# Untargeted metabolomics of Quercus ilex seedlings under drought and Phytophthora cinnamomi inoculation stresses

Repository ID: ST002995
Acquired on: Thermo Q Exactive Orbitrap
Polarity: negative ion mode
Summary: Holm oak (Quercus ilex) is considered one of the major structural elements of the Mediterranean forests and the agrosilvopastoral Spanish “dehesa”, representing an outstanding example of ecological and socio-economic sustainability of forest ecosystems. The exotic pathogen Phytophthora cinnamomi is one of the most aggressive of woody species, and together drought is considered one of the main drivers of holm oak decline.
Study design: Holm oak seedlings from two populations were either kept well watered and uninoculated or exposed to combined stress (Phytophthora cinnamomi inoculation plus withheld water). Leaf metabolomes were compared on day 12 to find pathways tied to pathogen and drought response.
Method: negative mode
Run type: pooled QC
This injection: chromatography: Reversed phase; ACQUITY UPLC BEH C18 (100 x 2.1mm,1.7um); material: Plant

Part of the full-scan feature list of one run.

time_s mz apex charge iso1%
33 277.014 5.1e6 - -
33 295.067 5.0e6 - -
33 489.182 4.9e6 - -
33 227.032 4.5e6 - -
33 405.084 3.7e6 - -
33 149.009 3.5e6 - -
33 408.119 2.8e6 - -
33 331.067 2.8e6 - -
33 91.461 2.6e6 - -
33 451.074 2.6e6 - -
33 189.813 2.5e6 - -
33 246.007 2.4e6 - -
33 303.039 2.1e6 - -
33 174.040 2.0e6 - -
33 415.109 1.9e6 - -
33 229.030 1.6e6 - -
33 311.098 1.5e6 - -
33 166.018 1.5e6 - -
33 309.081 1.5e6 - -
33 407.063 1.3e6 - -
33 73.029 1.3e6 - -
33 304.072 1.2e6 - -
33 189.780 1.2e6 - -
33 496.142 1.1e6 - -
33 422.098 1.1e6 - -
33 265.056 1.1e6 - -
33 421.078 1.0e6 - -
33 247.046 9.2e5 - -
33 204.051 8.3e5 - -
34 513.145 4.9e6 - -
34 193.071 4.8e6 - -
34 355.031 4.8e6 - -
34 181.072 4.4e6 - -
34 75.009 3.5e6 - -
34 189.004 3.0e6 - -
34 686.065 2.8e6 2 91
34 211.082 2.6e6 - -
34 127.003 2.6e6 - -
34 175.025 2.5e6 - -
34 579.029 2.2e6 - -
34 473.151 1.7e6 - -
34 343.066 1.7e6 - -
34 219.015 1.6e6 - -
34 251.041 1.5e6 - -
34 643.172 1.2e6 - -
34 145.014 1.1e6 - -
34 144.030 1.0e6 - -
34 97.029 8.9e5 - -
34 321.063 5.0e6 - -
34 783.068 3.0e6 - -
34 153.019 2.9e6 - -
34 170.993 2.8e6 - -
34 117.019 2.1e6 - -
34 161.009 2.0e6 - -
34 72.993 1.6e6 - -
34 429.033 1.5e6 - -
34 154.999 1.0e6 - -
34 96.957 9.3e5 - -
34 379.055 6.9e5 - -
35 647.204 4.8e6 - -
35 134.894 4.6e6 - -
35 419.048 3.4e6 - -
35 303.002 2.9e6 - -
35 99.009 2.9e6 - -
35 321.013 2.6e6 - -
35 136.891 1.9e6 - -
35 645.187 1.8e6 - -
35 98.964 1.8e6 - -
35 303.012 1.6e6 - -
35 139.003 1.6e6 - -
35 188.056 1.4e6 - -
35 304.982 1.4e6 - -
35 97.959 1.3e6 - -
35 318.997 9.5e5 - -
35 435.125 8.5e5 - -
35 881.040 8.5e5 - -
35 96.963 8.3e5 - -
35 160.061 6.5e5 - -
35 101.934 5.3e5 - -
36 443.140 2.9e6 - -
36 228.981 1.8e6 - -
36 745.173 1.4e6 - -
36 141.019 1.2e6 - -
36 222.978 7.7e5 - -
36 405.101 4.9e6 1 19
36 311.005 4.6e6 - -
36 194.937 4.1e6 - -
36 194.927 2.4e6 - -
36 224.926 1.9e6 - -
36 403.033 1.5e6 - -
36 112.980 1.4e6 - -
36 327.036 9.3e5 - -
36 387.009 6.8e5 - -
36 238.994 6.7e5 - -
36 389.036 6.5e5 - -
36 196.885 6.4e5 - -
36 197.895 6.1e5 - -
36 209.080 4.9e5 - -
36 166.975 4.9e5 - -
37 347.059 5.1e6 1 13
37 196.895 4.6e6 - -
37 311.015 1.8e6 - -
37 435.994 1.7e6 - -
37 216.909 1.6e6 - -
37 310.969 1.3e6 - -
37 216.918 9.9e5 - -
37 314.896 5.8e5 - -
38 230.991 4.6e6 - -
38 389.989 3.6e6 1 18
38 259.043 2.3e6 - -
38 112.981 1.5e6 - -
38 335.978 8.5e5 - -
38 447.995 8.3e5 - -
39 78.959 5.0e6 - -
39 252.963 2.5e6 - -
39 377.989 1.6e6 - -
39 333.027 1.1e6 - -
39 290.056 8.9e5 - -
39 335.059 6.2e5 - -
40 291.053 3.3e6 1 10
40 247.022 1.1e6 - -
40 377.952 9.9e5 - -
40 132.802 7.3e5 - -
40 289.017 4.8e6 1 11
40 274.025 4.3e6 1 9
40 232.939 3.8e6 - -
40 351.074 1.7e6 - -
40 319.947 1.5e6 - -
40 389.953 1.3e6 1 22
40 347.023 1.2e6 1 16
40 487.130 9.0e5 - -
40 126.949 6.6e5 - -
40 381.879 5.9e5 - -
40 347.979 5.8e5 - -
40 329.953 5.0e5 - -
40 455.104 4.8e5 - -
41 252.973 3.3e6 - -
41 419.061 1.6e6 1 10
41 231.931 1.3e6 - -
41 201.001 1.3e6 - -
41 283.902 8.8e5 - -
41 303.072 8.1e5 - -
41 350.950 7.8e5 - -
41 187.941 7.2e5 - -
41 133.229 4.8e5 - -
42 175.061 3.1e6 - -
42 128.035 3.1e6 - -
42 271.022 9.8e5 - -
42 113.558 5.0e5 - -
42 112.417 4.9e5 - -
43 210.962 3.3e6 - -
43 112.982 3.1e6 - -
43 134.047 2.6e6 - -
43 643.172 1.2e6 1 26
43 323.098 9.7e5 - -
44 112.981 3.7e6 - -
44 248.960 6.7e5 - -
44 269.088 5.4e5 - -
44 295.067 2.0e6 - -
44 631.057 1.0e6 - -
45 159.030 2.5e6 - -
46 605.193 4.3e6 1 24
46 297.119 4.1e6 1 10
46 100.933 3.1e6 - -
46 395.096 2.6e6 1 13
46 703.169 7.3e5 - -
46 411.112 6.9e5 - -
47 304.078 3.1e6 1 11
47 337.077 3.1e6 1 18
47 181.018 1.3e6 - -
47 261.038 1.3e6 - -
47 188.056 9.6e5 - -
47 402.056 5.7e5 - -
47 197.022 5.3e5 - -
47 315.072 5.2e5 - -
47 381.103 4.8e5 - -
48 389.036 8.7e5 - -
48 167.021 8.1e5 - -
48 162.903 6.1e5 - -
48 353.015 5.8e5 - -
48 208.983 5.1e5 - -
48 313.114 2.7e6 1 15
48 355.030 2.2e6 1 15
48 365.085 7.1e5 - -
49 100.933 3.2e6 - -
49 259.022 1.0e6 - -
49 239.059 6.7e5 - -
50 171.041 6.5e5 - -
50 197.045 6.5e5 - -
50 267.108 5.1e5 - -
51 365.108 7.0e5 - -
51 216.051 6.1e5 - -
52 289.937 4.5e6 - -
52 172.061 3.6e6 1 8
52 310.978 2.7e6 1 6
52 341.908 1.8e6 - -
52 191.011 1.7e6 - -
52 405.028 1.4e6 - -
52 191.029 1.4e6 - -
52 191.013 1.3e6 - -
52 259.007 1.2e6 - -
52 290.946 1.1e6 - -
52 361.058 1.0e6 - -
52 435.958 1.0e6 1 18
52 213.001 8.7e5 - -
52 408.955 6.8e5 - -
52 200.056 6.3e5 - -
52 294.993 6.3e5 - -
52 191.032 5.2e5 - -
52 447.958 4.9e5 - -
53 184.955 1.1e6 - -
53 673.089 8.5e5 1 28
53 217.016 6.1e5 - -
53 144.923 1.4e6 - -
53 325.114 8.8e5 1 15
53 169.025 5.4e5 - -
53 549.050 5.3e5 - -
53 479.047 4.9e5 - -
54 275.038 2.1e6 - -
54 349.054 2.0e6 - -
54 319.066 8.4e5 - -
54 201.041 5.3e5 - -
55 343.067 4.6e6 1 15
55 133.014 4.2e6 - -
55 168.066 2.8e6 1 10
55 290.088 1.6e6 1 12
55 204.088 1.1e6 - -
55 441.044 1.0e6 - -
55 365.071 4.8e5 - -
56 133.050 3.5e6 1 5
56 196.023 3.2e6 - -
56 247.994 2.9e6 - -
56 160.061 2.7e6 1 8
56 112.982 2.2e6 - -
56 82.946 1.6e6 - -
56 227.960 1.4e6 - -
56 84.943 1.1e6 - -
56 171.030 7.8e5 - -
56 130.930 7.7e5 - -
56 272.958 6.0e5 - -
56 279.060 5.8e5 - -
56 257.078 5.5e5 - -
56 322.114 4.7e5 - -
57 315.036 7.4e5 - -
57 233.066 5.6e5 - -
58 78.959 4.8e6 - -
58 173.082 1.7e6 1 11
58 330.119 9.1e5 - -
58 337.093 8.9e5 - -
59 243.062 2.9e6 1 10
59 289.068 2.1e6 1 11
59 616.052 2.1e6 2 58
59 341.039 1.3e6 - -
59 457.052 1.0e6 2 44
59 361.077 8.3e5 1 14
59 112.819 5.8e5 - -
59 915.111 4.9e5 1 31
60 187.025 4.6e6 1 9
60 130.051 1.5e6 - -
60 248.054 8.7e5 - -
60 327.129 5.8e5 - -
61 180.066 3.1e6 - -
61 283.103 1.2e6 1 14
61 381.067 7.5e5 - -
61 300.025 6.5e5 - -
61 236.978 2.8e6 - -
61 205.035 2.2e6 1 8
61 185.006 1.4e6 - -
61 261.942 8.7e5 - -
62 214.996 2.2e6 - -
62 175.025 1.6e6 - -
62 73.029 1.4e6 - -
62 216.944 9.3e5 - -
62 257.028 9.1e5 - -
62 267.908 6.6e5 - -
63 165.056 7.8e5 - -
63 602.062 6.1e5 - -
63 631.057 5.4e5 2 45
64 142.051 1.7e6 - -
64 581.037 1.7e6 2 58
64 543.040 9.4e5 2 66
64 317.087 8.5e5 - -
64 592.028 7.4e5 2 47
64 213.077 4.7e5 - -
65 100.934 2.9e6 - -
65 633.073 1.7e6 1 30
65 327.036 1.2e6 1 14
65 237.007 6.9e5 - -
65 352.010 6.5e5 - -
65 125.024 3.6e6 - -
65 147.030 2.4e6 1 7
65 429.044 1.3e6 1 12
66 112.982 2.0e6 - -
68 166.998 2.7e6 1 9
68 288.973 9.6e5 - -
68 313.936 7.3e5 - -
68 361.077 6.3e5 1 17
68 139.004 6.2e5 - -
69 78.959 5.1e6 - -
69 563.161 1.3e6 1 33
69 609.125 8.0e5 1 40
70 694.062 1.4e6 2 66
70 737.235 6.0e5 1 26
71 610.010 7.0e5 2 55
72 133.014 1.8e6 - -
72 549.023 1.6e6 2 50
72 561.022 1.6e6 2 66
72 599.020 1.2e6 2 53
72 170.993 5.6e5 - -
72 622.492 5.4e5 2 83
72 881.193 5.2e5 1 46
72 558.028 4.9e5 2 35
73 123.009 2.1e6 - -
73 185.009 1.2e6 - -
74 266.991 5.0e6 1 7
74 645.188 2.5e6 1 25
74 205.035 2.0e6 1 7
74 147.066 1.8e6 1 9
74 339.035 1.6e6 - -
74 337.020 1.1e6 1 13
74 237.001 6.2e5 - -
74 264.975 5.1e5 - -
74 329.088 2.8e6 1 16
74 815.095 5.8e5 1 34
74 148.964 5.4e5 - -
74 933.064 5.2e5 - -
74 427.065 4.9e5 - -
75 466.028 5.1e6 2 47
75 359.062 8.6e5 1 19
75 407.044 7.7e5 2 36
75 515.016 6.0e5 2 41
76 200.056 5.0e6 1 9
76 298.033 8.3e5 - -
76 103.040 4.8e5 - -
77 231.027 8.8e5 - -
79 697.056 2.1e6 2 63
79 664.070 1.5e6 2 79
79 685.057 1.2e6 2 72
79 746.045 1.2e6 2 61
79 76.232 7.0e5 - -
79 735.523 6.9e5 2 82
79 761.509 5.9e5 2 58
79 76.231 5.0e5 - -
79 784.041 5.0e5 2 64
80 295.103 4.1e6 1 14
80 165.056 8.3e5 - -
80 393.080 8.0e5 - -
82 637.057 8.4e5 2 68
83 282.084 8.7e5 - -
84 773.092 6.3e5 2 77
84 881.045 5.7e5 1 50
84 346.078 5.2e5 - -
84 783.068 4.3e6 1 40
84 391.031 3.3e6 2 42
84 205.035 1.4e6 - -
84 745.180 1.3e6 1 27
85 182.046 2.0e6 1 10
88 117.929 1.5e6 - -
90 609.125 9.1e5 1 39
90 442.992 8.5e5 1 26
90 377.072 7.0e5 1 19
90 463.026 6.6e5 1 15
91 441.044 5.1e6 1 16
91 186.077 1.9e6 1 10
91 457.060 1.9e6 1 18
91 341.051 1.6e6 1 13
91 365.048 7.1e5 1 16
93 201.040 2.8e6 1 9
95 292.923 7.0e5 - -
97 194.906 6.5e5 - -
99 112.819 5.5e5 - -
101 315.072 5.4e5 1 20
101 112.981 2.0e6 - -
101 117.929 1.6e6 - -
102 421.135 1.2e6 - -
103 204.902 1.1e6 - -
103 473.107 4.8e5 1 23
104 216.928 4.8e6 - -
104 176.936 4.4e6 - -
104 314.905 1.4e6 - -
104 198.918 8.3e5 - -
105 125.024 2.7e6 - -
105 153.019 2.6e6 - -
105 142.975 1.9e6 - -
109 265.093 1.7e6 1 11
110 198.936 2.5e6 - -
111 117.929 1.8e6 - -
111 147.066 1.1e6 - -
114 116.907 8.2e5 - -
114 118.904 7.5e5 - -
114 347.098 8.2e5 1 19
116 98.974 7.4e5 - -
119 117.929 1.7e6 1 10
120 477.019 8.4e5 1 20
120 538.489 5.4e5 1 29
121 933.063 1.1e6 1 46
121 526.007 6.9e5 2 57
122 465.020 7.3e5 2 48
123 515.016 9.6e5 2 43
131 207.931 4.8e6 - -
